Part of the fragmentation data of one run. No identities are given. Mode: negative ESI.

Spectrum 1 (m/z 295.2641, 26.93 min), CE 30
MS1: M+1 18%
mz, height
53.257, 10
70.281, 10
102.627, 10
234.569, 11
295.264, 100

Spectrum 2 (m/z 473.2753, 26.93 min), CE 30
mz, height
59.014, 100
73.993, 35
123.336, 32
226.167, 37

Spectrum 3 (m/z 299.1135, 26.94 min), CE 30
mz, height
59.014, 31
61.993, 11
73.888, 11
174.993, 11
217.003, 100

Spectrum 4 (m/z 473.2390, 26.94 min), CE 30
mz, height
59.014, 100
87.009, 52
174.883, 42
208.996, 54

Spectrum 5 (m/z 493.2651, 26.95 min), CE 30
mz, height
59.014, 100
61.988, 58
272.267, 52
324.905, 54

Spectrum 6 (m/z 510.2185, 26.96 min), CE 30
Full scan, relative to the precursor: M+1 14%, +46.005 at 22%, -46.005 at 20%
mz, height
61.988, 100
109.159, 22
112.654, 21
180.357, 22
261.849, 22
470.496, 24

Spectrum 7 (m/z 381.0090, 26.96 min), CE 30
mz, height
61.988, 36
78.896, 19
86.868, 18
147.956, 19
217.003, 100
229.192, 20

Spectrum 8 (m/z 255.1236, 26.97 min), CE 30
mz, height
237.619, 86
255.121, 100

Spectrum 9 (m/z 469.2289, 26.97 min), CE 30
mz, height
61.988, 100
167.068, 23
191.124, 25
207.885, 29
409.824, 25

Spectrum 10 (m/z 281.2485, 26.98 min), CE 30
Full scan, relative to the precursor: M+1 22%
mz, height
281.141, 1
281.183, 1
281.249, 100
281.312, 1
281.330, 1

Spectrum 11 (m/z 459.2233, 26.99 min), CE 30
mz, height
59.014, 94
61.988, 100
231.762, 49
384.091, 52

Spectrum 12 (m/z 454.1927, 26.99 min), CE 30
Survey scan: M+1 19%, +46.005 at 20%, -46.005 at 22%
mz, height
52.133, 22
57.868, 17
61.988, 100
117.581, 19
171.454, 18
269.861, 18
299.179, 17

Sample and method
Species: Caenorhabditis elegans
Mass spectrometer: Thermo Orbitrap ID-X Tribrid
Medium: NGM plates with OP50, 51 mM NaCl
Material: whole worms (day 1 adults)
Genotype: osm-8(dr170) mutant
Time: day 1 adult
Method: negative mode lipidomics, C18
This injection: sample source: C.Elegans tissue
Dataset: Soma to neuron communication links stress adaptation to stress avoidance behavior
